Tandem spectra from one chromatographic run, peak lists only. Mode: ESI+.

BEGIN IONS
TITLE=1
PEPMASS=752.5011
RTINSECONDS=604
132.065 5
167.180 5
270.108 5
375.195 5
439.201 19
495.267 88
496.268 45
536.303 6
551.327 100
552.332 53
607.387 87
608.392 29
609.404 6
663.391 5
663.451 64
664.461 27
665.459 6
685.443 16
END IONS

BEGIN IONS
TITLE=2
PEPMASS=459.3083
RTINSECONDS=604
133.100 2
209.159 2
229.128 2
457.351 39
459.308 100
END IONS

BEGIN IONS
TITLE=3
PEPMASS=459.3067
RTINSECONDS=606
118.089 2
151.078 1
219.066 2
329.080 2
457.352 35
459.309 100
END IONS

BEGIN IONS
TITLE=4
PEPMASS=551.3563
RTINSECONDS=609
123.083 13
183.065 15
185.081 100
217.120 16
235.137 12
258.148 30
276.160 38
304.158 53
305.174 15
332.224 21
377.198 20
378.233 64
379.210 21
437.216 27
439.234 26
491.334 23
549.343 32
551.358 93
END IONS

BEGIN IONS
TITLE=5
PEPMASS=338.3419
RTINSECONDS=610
135.120 4
136.110 5
195.089 8
196.091 6
198.184 4
199.141 5
224.128 100
225.132 13
336.251 22
END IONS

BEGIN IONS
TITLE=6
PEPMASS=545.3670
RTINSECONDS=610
115.076 8
119.088 4
137.062 3
157.123 13
167.068 5
185.086 5
211.145 5
215.164 5
244.133 5
370.257 4
429.281 8
430.287 4
447.290 6
457.300 3
487.340 4
543.310 4
543.454 5
545.366 100
END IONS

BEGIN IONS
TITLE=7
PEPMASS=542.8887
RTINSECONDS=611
115.074 23
156.064 32
157.124 100
215.165 41
223.058 11
284.297 16
295.188 17
311.290 20
353.239 15
370.261 18
371.243 44
429.280 22
432.241 17
482.380 28
487.316 23
503.319 13
505.327 31
540.533 32
END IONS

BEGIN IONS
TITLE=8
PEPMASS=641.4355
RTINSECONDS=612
117.092 22
175.135 12
233.174 21
234.147 12
278.144 9
280.156 32
281.158 8
331.208 19
371.236 8
389.250 21
447.292 31
448.302 9
477.321 9
505.339 28
563.382 9
621.421 10
639.425 10
641.436 100
END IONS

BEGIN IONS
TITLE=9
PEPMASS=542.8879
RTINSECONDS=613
99.082 10
115.074 15
156.066 14
157.122 100
158.127 17
233.175 10
258.135 25
283.261 11
295.185 13
311.298 9
370.257 18
371.255 19
411.271 11
429.278 10
482.384 12
487.321 10
527.358 15
540.544 12
END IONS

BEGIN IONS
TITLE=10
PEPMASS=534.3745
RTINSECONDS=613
157.122 67
158.128 9
175.132 9
234.169 9
281.297 28
282.278 100
295.182 15
299.306 31
353.230 10
371.241 21
429.283 26
430.284 10
470.332 10
487.358 9
527.366 9
531.377 13
531.483 12
532.411 11
END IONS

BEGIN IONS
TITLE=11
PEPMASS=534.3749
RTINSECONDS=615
115.078 18
157.122 61
215.166 43
216.167 18
236.128 33
281.295 37
282.278 100
295.179 28
299.304 32
313.200 18
347.138 22
371.243 34
403.201 73
404.206 23
429.278 29
459.263 38
515.330 29
531.386 18
END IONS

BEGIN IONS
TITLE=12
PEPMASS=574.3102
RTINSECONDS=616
100.022 29
116.016 100
203.105 21
259.170 24
299.054 19
347.178 44
361.139 29
403.201 54
404.205 21
417.200 20
445.200 57
446.198 35
459.263 31
460.269 17
487.201 18
537.313 25
543.270 64
544.272 22
END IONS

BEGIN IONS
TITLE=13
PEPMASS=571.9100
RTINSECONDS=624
115.075 18
117.088 14
157.122 100
158.128 12
159.124 10
215.162 20
233.177 12
239.050 11
241.073 26
255.162 11
312.326 17
313.127 10
353.233 10
371.239 24
429.284 11
563.394 15
569.436 14
569.566 17
END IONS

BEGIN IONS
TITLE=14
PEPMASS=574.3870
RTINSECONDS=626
99.080 2
115.076 3
117.090 1
157.123 11
158.127 2
215.161 4
239.055 1
241.071 3
255.162 1
295.190 3
313.193 2
371.240 4
411.275 2
429.286 2
487.329 3
527.352 2
553.361 2
574.387 100
END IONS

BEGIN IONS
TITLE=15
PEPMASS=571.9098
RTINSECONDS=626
99.080 10
115.075 10
117.092 12
157.122 100
158.126 10
215.165 32
233.172 10
251.181 10
273.209 10
284.295 11
311.293 12
371.241 14
411.266 12
429.281 29
487.331 10
527.357 10
568.569 15
569.570 13
END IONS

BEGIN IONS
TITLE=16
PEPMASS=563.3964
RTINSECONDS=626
115.077 37
157.122 68
215.164 24
281.295 30
282.280 100
299.309 46
309.326 15
310.311 76
311.320 11
327.337 35
328.335 15
371.234 16
411.269 12
429.281 13
560.416 21
560.518 61
561.397 26
561.522 34
END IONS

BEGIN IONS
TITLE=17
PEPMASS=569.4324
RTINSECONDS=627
115.076 14
118.085 15
157.123 100
175.133 12
215.161 21
282.280 12
283.281 12
284.292 12
295.189 12
300.310 15
310.306 16
311.291 13
311.315 15
312.323 13
328.343 13
371.237 14
429.280 14
569.428 15
END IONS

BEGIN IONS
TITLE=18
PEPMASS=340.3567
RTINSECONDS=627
132.100 4
134.025 4
141.055 4
142.119 4
149.131 4
168.099 4
170.153 4
182.133 4
186.191 4
224.153 4
225.164 4
234.122 4
238.105 5
266.193 4
293.124 4
294.162 7
295.194 4
340.358 100
END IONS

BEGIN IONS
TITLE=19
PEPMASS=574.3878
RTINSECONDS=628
115.074 3
118.087 4
157.122 14
158.125 3
215.166 8
221.047 4
233.173 3
235.162 2
239.060 2
241.066 3
371.246 5
429.286 2
447.297 2
563.383 2
571.456 2
572.037 3
572.395 3
574.388 100
END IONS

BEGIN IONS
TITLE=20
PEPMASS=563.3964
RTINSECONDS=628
115.078 6
157.122 38
215.163 16
233.185 6
281.296 8
282.279 58
299.306 25
309.330 10
310.310 37
327.338 18
371.239 10
429.278 12
559.530 7
560.391 10
560.524 100
561.424 7
561.526 40
563.397 6
END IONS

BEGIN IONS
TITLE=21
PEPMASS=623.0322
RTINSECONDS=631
289.941 4
331.953 8
351.960 7
353.954 4
373.966 4
393.970 15
395.967 4
413.977 11
415.972 9
455.985 14
457.984 5
475.993 18
477.989 32
540.005 82
541.007 10
558.016 27
623.032 100
END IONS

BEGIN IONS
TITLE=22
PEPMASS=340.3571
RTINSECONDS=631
102.095 4
126.058 3
134.095 9
135.095 2
185.079 2
208.204 2
211.152 3
226.137 2
228.231 3
241.149 2
263.229 3
266.192 2
294.171 6
295.158 3
296.111 3
301.109 2
338.284 43
340.356 100
END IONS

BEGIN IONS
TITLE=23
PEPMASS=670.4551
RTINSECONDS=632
117.091 18
233.175 36
281.297 31
282.278 30
291.215 14
299.306 69
313.196 16
331.204 16
336.148 21
389.251 42
447.291 31
505.340 29
537.536 66
538.539 24
563.379 18
564.379 14
621.420 15
670.452 100
END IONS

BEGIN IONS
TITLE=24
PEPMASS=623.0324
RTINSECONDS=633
289.943 7
291.940 5
329.958 4
331.957 8
351.960 10
353.954 5
393.972 20
413.978 13
415.973 15
455.984 18
457.986 7
475.992 21
477.988 43
478.984 6
540.005 100
541.010 12
558.015 35
623.031 100
END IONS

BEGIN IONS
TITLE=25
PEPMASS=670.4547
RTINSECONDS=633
117.092 33
175.131 25
186.121 13
233.173 30
281.297 39
282.281 43
283.288 13
299.307 60
300.306 17
331.209 16
389.253 57
447.296 40
505.337 14
506.339 12
537.533 47
563.382 18
621.415 16
670.456 100
END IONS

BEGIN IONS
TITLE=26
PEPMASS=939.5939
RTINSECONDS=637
219.177 8
415.175 3
471.238 5
472.225 3
472.257 4
527.289 3
528.307 5
529.306 5
582.247 4
694.365 3
939.592 100
END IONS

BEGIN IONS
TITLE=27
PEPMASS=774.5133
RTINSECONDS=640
219.168 9
223.069 8
243.152 7
260.158 7
288.161 11
306.169 10
316.154 8
334.160 12
335.167 9
352.177 16
354.180 8
355.069 7
602.354 13
714.488 24
715.504 23
716.494 11
772.493 16
774.514 100
END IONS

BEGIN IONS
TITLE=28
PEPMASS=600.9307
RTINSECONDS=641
97.067 6
157.123 100
158.122 5
175.132 8
177.118 7
215.165 41
216.171 7
233.175 7
235.162 5
251.193 7
371.234 10
411.272 9
429.279 23
469.307 5
470.316 5
487.331 8
527.357 6
545.363 9
END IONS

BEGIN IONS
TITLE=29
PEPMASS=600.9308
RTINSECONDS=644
99.081 10
157.123 100
158.126 10
177.118 12
206.141 21
215.164 45
233.176 11
273.205 10
295.187 10
313.197 10
353.230 8
371.241 28
429.284 23
447.293 8
469.319 8
487.321 15
545.375 9
585.394 8
END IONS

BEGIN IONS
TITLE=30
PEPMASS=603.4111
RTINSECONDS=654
115.075 27
117.094 16
147.086 17
173.082 17
295.191 16
378.185 20
389.143 18
398.147 19
431.279 18
489.310 21
490.317 99
493.266 20
526.372 17
545.263 16
600.424 82
600.553 17
601.432 100
601.520 83
END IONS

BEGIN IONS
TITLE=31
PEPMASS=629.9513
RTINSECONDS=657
115.074 20
117.090 16
157.123 100
177.118 10
215.165 41
229.156 10
233.172 11
273.204 12
295.193 9
296.195 9
353.229 11
371.234 9
429.282 26
469.316 10
487.319 10
563.374 8
585.392 9
621.407 10
END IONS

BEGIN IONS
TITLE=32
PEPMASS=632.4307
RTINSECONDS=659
115.074 1
157.123 11
158.128 3
177.118 2
206.138 2
215.165 4
233.174 2
273.205 2
295.185 1
353.230 2
371.240 3
411.272 1
429.279 3
469.316 1
487.325 1
505.335 1
630.498 2
632.429 100
END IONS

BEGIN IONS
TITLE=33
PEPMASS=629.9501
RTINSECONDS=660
99.080 15
115.074 15
157.123 100
175.134 16
177.117 12
206.137 15
215.165 29
216.170 8
233.174 14
264.179 8
273.205 9
295.190 8
331.252 7
353.225 9
371.241 11
429.281 17
469.315 7
487.319 8
END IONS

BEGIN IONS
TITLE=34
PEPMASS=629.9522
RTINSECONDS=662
99.080 9
115.076 10
117.093 12
157.122 100
158.128 8
177.119 13
215.164 42
233.175 12
255.159 10
273.206 16
295.185 11
353.230 11
355.070 8
371.239 22
411.271 13
429.281 15
487.324 13
527.354 9
END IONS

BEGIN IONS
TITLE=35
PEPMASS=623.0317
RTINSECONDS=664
289.944 12
329.956 6
331.952 11
351.963 13
353.959 6
371.972 7
393.974 22
413.977 19
415.976 16
455.988 25
457.988 12
475.993 18
477.988 39
478.987 6
540.004 100
541.009 14
558.016 32
623.031 92
END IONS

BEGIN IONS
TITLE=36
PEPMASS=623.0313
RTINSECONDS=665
274.932 6
287.949 5
289.943 7
290.931 5
331.952 13
351.959 10
353.954 5
393.969 24
413.977 15
415.971 15
455.986 20
457.983 9
475.994 18
477.987 39
540.007 100
541.013 10
558.016 35
623.032 91
END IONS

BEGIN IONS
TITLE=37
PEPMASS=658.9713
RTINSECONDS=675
99.082 28
115.075 20
157.122 100
158.124 18
197.156 9
206.138 15
215.165 60
233.177 16
249.156 11
273.201 13
291.217 14
295.187 19
353.228 20
429.284 24
469.312 14
487.324 9
567.272 9
621.419 11
END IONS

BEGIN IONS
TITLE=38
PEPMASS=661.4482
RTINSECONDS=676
157.124 15
158.126 2
175.128 2
206.140 3
215.169 4
217.176 2
235.165 2
255.161 3
273.205 2
295.186 3
313.198 2
353.228 2
371.239 2
429.280 6
487.329 4
545.376 2
659.518 5
661.449 100
END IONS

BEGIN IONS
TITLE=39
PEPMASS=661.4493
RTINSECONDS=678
99.081 1
157.122 9
158.122 2
206.137 3
215.161 3
233.170 1
255.157 2
273.208 2
295.187 2
353.233 1
371.241 2
429.280 3
469.302 1
487.320 1
545.355 1
603.404 1
659.500 4
661.450 100
END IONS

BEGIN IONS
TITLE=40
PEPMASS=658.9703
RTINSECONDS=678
117.090 17
157.122 100
175.133 9
206.137 10
215.163 19
233.170 7
235.159 14
273.205 14
295.185 10
313.195 8
353.229 10
371.241 17
411.266 7
429.281 19
430.281 13
487.328 7
527.355 8
545.363 13
END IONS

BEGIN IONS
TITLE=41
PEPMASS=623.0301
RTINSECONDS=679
269.938 7
290.927 6
329.962 6
331.948 12
351.960 12
353.961 8
393.971 24
413.975 16
415.969 8
455.985 21
457.977 7
475.990 15
477.988 44
478.983 11
540.007 89
541.010 12
558.018 37
623.032 100
END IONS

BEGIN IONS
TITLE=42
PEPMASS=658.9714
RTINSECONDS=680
115.074 17
117.092 7
157.123 100
158.123 11
175.130 10
177.120 14
206.142 8
215.165 26
233.175 10
273.204 7
296.189 5
353.229 7
371.244 18
411.272 9
429.282 11
469.308 5
487.318 8
621.419 6
END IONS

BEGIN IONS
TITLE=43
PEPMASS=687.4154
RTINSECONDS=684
167.028 5
195.101 7
212.078 5
221.131 5
223.066 6
393.184 5
426.051 5
429.091 5
464.254 5
515.380 10
646.374 6
685.429 20
687.412 100
END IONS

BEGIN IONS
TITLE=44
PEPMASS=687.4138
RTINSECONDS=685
119.088 5
167.110 6
193.119 5
471.349 5
576.339 7
645.356 8
685.435 17
687.417 100
END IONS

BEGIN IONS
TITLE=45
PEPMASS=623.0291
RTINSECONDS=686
125.994 7
289.944 12
309.951 8
331.959 11
351.956 7
353.960 8
393.971 35
413.978 11
415.969 19
416.958 6
455.985 17
457.984 7
475.992 23
477.988 50
540.006 100
541.008 13
558.014 38
623.030 81
END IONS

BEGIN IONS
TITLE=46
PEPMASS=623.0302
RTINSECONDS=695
289.943 7
331.955 11
333.948 6
371.976 6
393.972 19
411.975 6
413.972 18
414.984 6
415.978 9
455.988 14
475.990 25
477.988 40
478.993 6
540.005 100
541.009 9
558.021 30
559.022 8
623.035 85
END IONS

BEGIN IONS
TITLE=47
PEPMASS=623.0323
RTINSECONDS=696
125.992 11
289.944 11
290.925 7
309.961 9
331.955 21
333.946 9
351.957 10
393.968 39
413.983 16
415.985 12
455.983 15
457.985 12
475.991 34
477.991 40
478.992 8
540.005 94
558.020 36
623.031 100
END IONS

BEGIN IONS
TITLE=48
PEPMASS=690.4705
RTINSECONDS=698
100.087 3
101.097 3
103.042 2
117.093 3
157.123 30
176.066 3
206.137 7
215.165 10
233.179 3
235.160 2
273.206 4
371.238 6
429.288 9
488.327 3
621.419 3
677.434 3
687.489 3
690.471 100
END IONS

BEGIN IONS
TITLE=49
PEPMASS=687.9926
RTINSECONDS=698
123.083 7
157.122 100
159.125 7
198.127 8
206.143 11
215.165 30
235.169 7
291.221 10
295.184 9
299.059 8
367.269 6
371.240 11
411.268 14
429.282 14
521.178 6
679.443 8
685.433 34
686.438 17
END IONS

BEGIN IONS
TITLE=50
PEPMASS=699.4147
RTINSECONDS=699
95.083 4
102.074 4
124.090 5
180.122 4
183.147 4
378.080 4
443.167 4
699.414 100
END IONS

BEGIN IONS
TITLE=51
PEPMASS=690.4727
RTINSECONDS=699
133.087 2
157.121 13
206.142 4
215.165 4
216.172 2
235.160 2
255.159 2
273.205 2
295.186 3
296.189 2
313.194 2
353.231 3
371.239 4
429.285 4
487.320 3
527.348 2
688.415 2
690.471 100
END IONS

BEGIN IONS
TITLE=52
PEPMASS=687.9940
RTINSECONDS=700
115.075 17
117.089 9
157.123 100
159.135 8
177.118 15
206.142 15
215.163 28
233.178 20
235.166 8
429.283 17
485.301 8
487.326 14
527.349 9
545.366 15
585.400 11
604.431 8
685.426 24
686.440 15
END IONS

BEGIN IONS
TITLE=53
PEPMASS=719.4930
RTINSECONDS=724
99.081 4
104.990 3
157.123 42
158.136 4
206.139 5
215.169 14
264.184 5
293.205 7
295.194 4
353.231 5
371.237 5
429.277 4
472.261 4
603.414 6
716.348 4
717.320 4
717.557 7
719.494 100
END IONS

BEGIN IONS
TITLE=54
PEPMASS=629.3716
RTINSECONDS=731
176.069 6
229.065 8
305.186 7
447.226 6
496.266 8
627.352 7
629.373 100
END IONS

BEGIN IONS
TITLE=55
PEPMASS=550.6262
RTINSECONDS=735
109.097 3
156.085 3
176.064 5
184.073 3
186.018 4
190.127 3
204.068 3
213.050 4
237.105 4
299.350 3
550.627 100
END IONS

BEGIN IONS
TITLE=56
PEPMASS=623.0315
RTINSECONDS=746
331.948 16
333.953 23
351.955 16
378.091 12
393.972 48
411.977 15
413.980 26
415.968 26
455.982 17
457.985 18
475.997 18
477.992 22
478.988 15
540.008 100
540.989 13
558.009 20
619.522 15
623.040 97
END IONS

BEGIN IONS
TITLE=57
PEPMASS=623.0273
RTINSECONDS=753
204.977 21
223.100 13
269.999 21
289.124 13
308.185 15
351.960 21
383.869 15
398.146 14
413.981 13
455.987 32
475.992 24
477.992 59
540.005 100
541.003 14
558.027 34
621.200 16
621.524 14
623.032 89
END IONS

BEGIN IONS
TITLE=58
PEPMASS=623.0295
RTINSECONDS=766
192.067 10
237.113 15
329.950 12
391.975 10
393.972 12
413.969 12
413.997 13
415.977 13
416.972 15
455.989 15
475.990 18
477.995 17
540.006 100
540.995 11
558.017 38
620.446 13
621.395 19
623.028 61
END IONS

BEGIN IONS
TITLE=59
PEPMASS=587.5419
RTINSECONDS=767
131.009 5
250.186 6
305.060 5
322.295 6
474.303 7
541.237 5
585.476 5
587.547 100
END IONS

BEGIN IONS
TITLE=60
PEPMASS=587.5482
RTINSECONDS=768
123.046 4
132.984 4
299.249 4
311.096 4
323.278 4
333.139 5
587.548 100
END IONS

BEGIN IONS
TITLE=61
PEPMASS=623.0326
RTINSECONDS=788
289.944 7
290.927 5
291.937 5
331.956 13
351.959 9
373.966 6
393.971 23
395.965 5
413.979 15
415.972 14
455.986 20
457.985 8
475.993 23
477.990 37
540.007 100
541.011 13
558.017 34
623.032 86
END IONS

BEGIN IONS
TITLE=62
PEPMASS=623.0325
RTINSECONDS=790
289.941 5
291.942 4
331.954 9
351.959 6
373.966 4
393.970 19
413.977 18
415.973 13
455.988 15
457.985 6
475.993 20
477.990 35
478.987 5
540.007 92
541.008 11
558.016 37
559.023 5
623.033 100
END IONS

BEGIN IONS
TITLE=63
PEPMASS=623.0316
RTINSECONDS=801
287.950 4
289.944 7
290.927 4
331.952 11
351.960 8
373.967 4
393.971 20
395.966 4
413.976 16
415.974 13
455.988 19
457.985 6
475.994 22
477.989 36
540.005 100
541.009 12
558.016 35
623.032 94
END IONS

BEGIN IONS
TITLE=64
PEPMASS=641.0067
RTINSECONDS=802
165.024 17
224.934 19
240.983 15
244.125 16
248.096 15
266.969 18
302.951 25
327.175 16
368.193 14
476.816 18
514.759 15
516.876 20
521.131 14
574.959 17
602.020 100
603.034 32
622.027 46
638.669 16
END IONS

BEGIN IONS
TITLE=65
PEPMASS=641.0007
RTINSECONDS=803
229.161 27
244.128 20
364.112 13
398.375 15
493.701 13
517.773 22
534.152 16
548.796 14
558.300 17
602.024 100
602.443 14
622.022 19
623.016 21
END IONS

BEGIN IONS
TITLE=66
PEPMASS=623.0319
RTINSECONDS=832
289.943 7
331.954 12
351.961 8
373.965 5
393.971 22
395.968 5
413.977 13
415.973 12
455.987 21
457.983 6
475.995 23
477.991 38
478.987 5
540.006 99
541.008 11
558.017 32
559.018 5
623.032 100
END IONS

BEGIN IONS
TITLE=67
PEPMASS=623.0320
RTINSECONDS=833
269.936 5
287.947 5
289.943 7
290.927 4
331.954 13
351.962 7
353.956 6
393.971 23
413.976 15
415.972 14
455.988 21
457.984 6
475.994 22
477.990 38
540.005 100
541.009 13
558.016 37
623.032 94
END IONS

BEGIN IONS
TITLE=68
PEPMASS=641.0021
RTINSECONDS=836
206.969 16
416.866 15
455.990 31
457.980 16
462.230 17
511.783 19
582.018 19
602.028 100
END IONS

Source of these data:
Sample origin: Cutibacterium acnes
Acquired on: maXis
Strain: KPA171202
Extract: methanol-water (4:1)
Material: culture XAD16 extract
Medium: BHI with XAD16
Setting: anaerobic
Treatment: monoculture
Method: C18 reversed phase, maXis Q-TOF, ESI positive
Study: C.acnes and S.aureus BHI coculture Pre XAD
